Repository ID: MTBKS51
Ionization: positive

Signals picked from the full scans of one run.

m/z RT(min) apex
540.535 14.77 4.0e1
491.431 14.78 4.5e1
562.517 14.78 4.1e1
550.515 14.78 3.8e1
493.440 14.79 4.4e1
495.445 14.79 4.1e1
557.449 14.79 3.7e1
518.447 14.80 3.8e1
488.395 14.81 5.6e1
489.402 14.81 5.2e1
536.502 14.81 4.8e1
522.482 14.81 4.6e1
447.350 14.81 4.0e1
379.296 14.81 3.9e1
411.355 14.81 3.8e1
549.485 14.81 3.8e1
503.413 14.82 5.4e1
247.237 14.82 5.0e1
186.976 14.82 6.9e1
424.361 14.82 6.1e1
524.493 14.82 4.4e1
490.428 14.83 6.5e1
464.407 14.83 6.1e1
563.538 14.84 1.0e2
338.195 14.84 8.0e1
419.337 14.84 5.6e1
703.530 14.84 4.4e1
382.175 14.84 3.9e1
548.499 14.85 6.6e1
384.196 14.85 5.7e1
491.424 14.85 5.6e1
546.478 14.85 4.5e1
473.371 14.85 4.2e1
549.490 14.86 5.2e1
505.440 14.86 4.6e1
463.388 14.86 4.6e1
144.983 14.86 3.7e1
467.429 14.87 5.3e1
513.403 14.87 4.7e1
566.548 14.87 4.7e1
450.397 14.87 4.5e1
529.431 14.87 9.3e1
419.331 14.87 5.6e1
552.533 14.87 5.5e1
517.439 14.87 5.3e1
439.385 14.87 4.9e1
435.354 14.87 4.7e1
620.597 14.88 4.9e1
659.505 14.88 4.6e1
174.959 14.88 4.3e1
526.418 14.89 9.5e1
490.423 14.89 6.8e1
557.444 14.89 5.3e1
243.879 14.90 8.2e1
481.442 14.90 6.4e1
512.409 14.90 6.3e1
485.382 14.90 6.2e1
451.389 14.90 5.9e1
615.489 14.90 5.8e1
521.467 14.90 5.7e1
531.451 14.90 5.4e1
492.449 14.91 8.2e1
493.439 14.91 7.0e1
335.268 14.91 6.2e1
284.911 14.91 5.9e1
223.981 14.91 5.7e1
495.456 14.91 5.3e1
602.544 14.91 4.2e1
544.467 14.91 4.0e1
551.511 14.91 3.9e1
639.269 14.92 6.0e1
562.516 14.92 5.2e1
576.531 14.92 5.1e1
534.480 14.92 4.9e1
411.346 14.92 4.4e1
144.979 14.92 4.3e1
270.272 14.93 1.4e2
465.397 14.93 7.2e1
489.402 14.93 5.1e1
443.331 14.93 4.5e1
408.351 14.93 4.3e1
270.275 14.93 1.2e2
532.459 14.93 6.2e1
590.547 14.93 5.6e1
401.277 14.93 4.6e1
614.480 14.94 1.0e2
481.435 14.94 6.0e1
457.341 14.94 4.3e1
435.358 14.95 5.9e1
592.566 14.95 4.4e1
501.401 14.95 4.2e1
474.389 14.95 3.8e1
484.373 14.96 1.1e2
498.397 14.96 7.7e1
562.507 14.96 6.8e1
548.493 14.96 6.5e1
519.452 14.96 6.2e1
571.472 14.96 6.0e1
469.425 14.96 5.7e1
450.389 14.96 5.5e1
608.598 14.96 4.2e1
620.610 14.96 3.7e1
526.427 14.97 1.1e2
466.426 14.97 9.0e1
421.345 14.97 6.6e1
540.429 14.97 5.2e1
524.503 14.97 4.8e1
395.340 14.97 4.2e1
596.589 14.97 4.0e1
284.284 14.98 1.2e2
528.410 14.98 1.2e2
658.505 14.98 9.9e1
447.352 14.98 4.7e1
660.491 14.98 4.2e1
468.377 14.98 6.6e1
437.361 14.98 5.8e1
573.457 14.98 5.1e1
446.340 14.98 3.9e1
703.527 14.98 3.8e1
454.398 14.99 1.2e2
282.683 14.99 1.2e2
563.530 14.99 9.6e1
468.444 14.99 8.7e1
495.449 14.99 6.8e1
423.350 14.99 6.7e1
247.239 14.99 5.9e1
566.545 14.99 5.9e1
282.757 14.99 5.5e1
672.506 14.99 4.8e1
459.342 14.99 4.2e1
357.259 14.99 4.1e1
548.500 15.00 7.2e1
419.339 15.00 6.4e1
102.127 15.00 6.1e1
481.443 15.00 5.9e1
151.949 15.00 4.8e1
502.424 15.00 4.6e1
561.500 15.00 3.8e1
498.482 15.00 3.8e1
396.331 15.01 6.2e1
618.568 15.01 5.4e1
590.537 15.01 5.2e1
380.323 15.01 4.7e1
466.418 15.02 9.7e1
512.410 15.02 7.8e1
491.423 15.02 6.9e1
489.392 15.02 6.6e1
503.419 15.02 5.5e1
379.298 15.02 5.1e1
480.447 15.03 1.1e2
445.321 15.03 6.3e1
521.474 15.03 6.1e1
366.315 15.03 5.4e1
484.380 15.04 1.3e2
498.393 15.04 7.6e1
465.394 15.04 7.4e1
463.384 15.04 6.6e1
335.271 15.04 6.4e1
174.957 15.04 4.3e1
639.275 15.04 4.0e1
494.459 15.04 9.7e1
476.411 15.04 8.6e1
409.343 15.04 5.1e1
394.333 15.04 3.9e1
448.372 15.04 3.9e1
442.432 15.04 3.9e1
496.451 15.05 1.1e2
480.440 15.05 1.1e2
465.400 15.05 8.6e1
532.473 15.05 7.6e1
1241.513 15.05 7.4e1
550.511 15.05 6.9e1
421.345 15.05 6.4e1
592.552 15.05 5.6e1
391.299 15.05 4.7e1
149.023 15.05 4.3e1
596.601 15.05 3.7e1
141.981 15.06 1.4e2
614.481 15.06 1.2e2
336.318 15.06 1.1e2
485.383 15.06 6.8e1
545.461 15.06 6.3e1
637.256 15.06 6.1e1
653.262 15.06 4.7e1
630.582 15.06 4.1e1
602.548 15.06 4.0e1
541.435 15.07 4.7e1
568.576 15.07 3.9e1
354.326 15.08 1.3e2
490.419 15.08 7.4e1
464.409 15.08 6.1e1
622.617 15.08 5.6e1
846.641 15.08 5.0e1
411.350 15.08 4.9e1
488.397 15.08 4.6e1
669.244 15.08 4.4e1
457.343 15.08 4.2e1
632.592 15.08 3.9e1
528.415 15.09 1.2e2
506.458 15.09 1.1e2
504.443 15.09 8.0e1
510.487 15.09 7.3e1
576.527 15.09 6.3e1
453.401 15.09 6.3e1
604.566 15.09 6.1e1
620.605 15.09 5.7e1
1242.540 15.09 5.5e1
409.350 15.09 4.9e1
669.252 15.09 4.4e1
610.614 15.09 4.3e1
614.473 15.10 1.1e2
524.491 15.10 8.9e1
485.373 15.10 6.8e1
533.476 15.10 6.6e1
501.392 15.10 6.1e1
291.257 15.10 5.8e1
527.421 15.10 5.7e1
408.359 15.10 5.7e1
545.464 15.10 4.9e1
500.407 15.10 3.8e1
540.541 15.10 3.7e1
508.469 15.11 9.9e1
540.437 15.11 6.4e1
463.391 15.11 5.3e1
379.294 15.11 4.4e1
440.358 15.12 1.2e2
466.419 15.12 9.6e1
552.526 15.12 8.0e1
516.434 15.12 6.8e1
608.595 15.12 5.6e1
357.253 15.12 4.9e1
502.412 15.12 4.7e1
151.949 15.12 4.4e1
518.455 15.13 9.4e1
530.457 15.13 8.2e1
542.430 15.13 7.8e1
599.485 15.13 5.6e1
427.380 15.13 4.4e1
648.613 15.13 4.1e1
575.517 15.13 3.8e1
256.906 15.13 3.7e1
506.453 15.14 1.2e2
622.609 15.14 7.1e1
592.561 15.14 6.8e1
449.374 15.14 6.7e1
447.355 15.14 6.5e1
563.506 15.14 6.2e1
498.490 15.14 5.6e1
630.573 15.14 5.0e1
439.388 15.14 4.9e1
469.423 15.14 4.9e1
597.494 15.14 4.4e1
526.426 15.15 1.1e2
479.422 15.15 8.1e1
487.376 15.15 7.6e1
490.428 15.15 6.5e1
456.442 15.15 5.3e1
448.364 15.15 4.9e1
521.477 15.15 7.5e1
379.300 15.15 5.9e1
461.369 15.15 5.7e1
677.182 15.16 8.7e1
643.242 15.16 8.3e1
423.347 15.16 7.4e1
1241.530 15.16 7.2e1
380.323 15.16 5.3e1
579.552 15.16 4.8e1
397.332 15.16 4.5e1
270.277 15.16 4.3e1
702.528 15.17 1.0e2
478.426 15.17 9.1e1
518.461 15.17 8.1e1
149.954 15.17 7.6e1
443.326 15.17 6.6e1
643.253 15.17 6.2e1
174.961 15.17 4.7e1
559.479 15.17 4.6e1
363.283 15.17 3.9e1
580.563 15.18 6.8e1
464.403 15.18 6.6e1
525.498 15.18 5.9e1
186.976 15.19 1.0e2
519.458 15.19 8.4e1
115.964 15.19 8.4e1
571.459 15.19 8.2e1
498.388 15.19 7.2e1
622.617 15.19 7.2e1
449.367 15.19 6.8e1
485.381 15.19 6.8e1
574.509 15.19 6.6e1
513.406 15.19 6.5e1
537.495 15.19 5.9e1
646.598 15.19 5.4e1
585.478 15.19 5.3e1
182.960 15.20 1.2e2
308.288 15.20 1.2e2
496.468 15.20 1.1e2
284.907 15.20 9.7e1
451.383 15.20 7.5e1
716.545 15.20 6.5e1
527.431 15.20 6.2e1
499.393 15.20 6.0e1
448.368 15.20 5.0e1
660.622 15.20 4.0e1
658.500 15.20 9.5e1
518.453 15.20 9.5e1
509.465 15.20 8.2e1
501.401 15.20 7.1e1
447.349 15.20 6.7e1
561.489 15.20 6.4e1
502.414 15.20 6.2e1
636.625 15.20 5.7e1
568.571 15.20 5.6e1
488.400 15.20 5.0e1
508.475 15.21 1.4e2
548.500 15.21 1.2e2
546.487 15.21 8.3e1
495.454 15.21 7.9e1
461.375 15.21 6.1e1
425.364 15.21 5.2e1
408.353 15.21 5.1e1
484.478 15.21 5.0e1
286.900 15.21 4.9e1
506.461 15.22 1.2e2
504.444 15.22 9.4e1
523.480 15.22 8.3e1
515.417 15.22 7.3e1
464.413 15.22 6.6e1
630.472 15.22 5.8e1
459.355 15.22 5.7e1
634.610 15.22 5.1e1
467.345 15.22 4.7e1
507.455 15.23 9.3e1
438.377 15.23 8.7e1
576.526 15.23 8.5e1
551.493 15.23 7.4e1
335.272 15.23 7.0e1
437.370 15.23 6.6e1
439.382 15.23 5.8e1
554.435 15.23 5.6e1
616.573 15.23 5.4e1
313.251 15.23 3.8e1
564.531 15.24 8.9e1
421.346 15.24 8.1e1
557.460 15.24 7.1e1
659.512 15.24 6.6e1
587.492 15.24 6.6e1
420.348 15.24 4.7e1
117.960 15.24 3.7e1
112.517 15.25 1.2e2
113.015 15.25 1.2e2
509.473 15.25 9.8e1
100.011 15.25 8.8e1
524.499 15.25 8.7e1
149.951 15.25 8.0e1
490.419 15.25 7.6e1
592.560 15.25 7.4e1
672.514 15.25 6.4e1
602.540 15.25 6.2e1
462.380 15.25 5.4e1
357.254 15.25 4.9e1
111.277 15.25 4.9e1
596.605 15.25 4.8e1
471.360 15.25 4.3e1
415.294 15.25 4.3e1
440.359 15.25 1.4e2
223.985 15.25 9.4e1
452.394 15.25 9.4e1
546.478 15.25 9.1e1
578.545 15.25 8.6e1
545.459 15.25 7.5e1
554.555 15.25 6.5e1
511.477 15.25 6.2e1
383.217 15.25 5.8e1
568.464 15.25 5.3e1
660.488 15.25 4.7e1
101.008 15.25 4.6e1
662.638 15.25 4.5e1
591.560 15.25 3.8e1
498.389 15.26 8.2e1
566.532 15.26 8.1e1
580.552 15.26 7.3e1
526.522 15.26 6.9e1
668.270 15.26 6.8e1
497.473 15.26 5.8e1
158.970 15.26 4.9e1
442.425 15.26 4.4e1
747.547 15.26 4.2e1
431.318 15.26 4.2e1
466.410 15.27 1.1e2
571.464 15.27 9.1e1
145.954 15.27 6.5e1
411.342 15.27 6.2e1
541.432 15.27 6.2e1
544.474 15.27 6.1e1
409.345 15.27 5.8e1
366.309 15.27 5.7e1
790.581 15.27 5.1e1
444.343 15.27 4.1e1
467.413 15.28 9.4e1
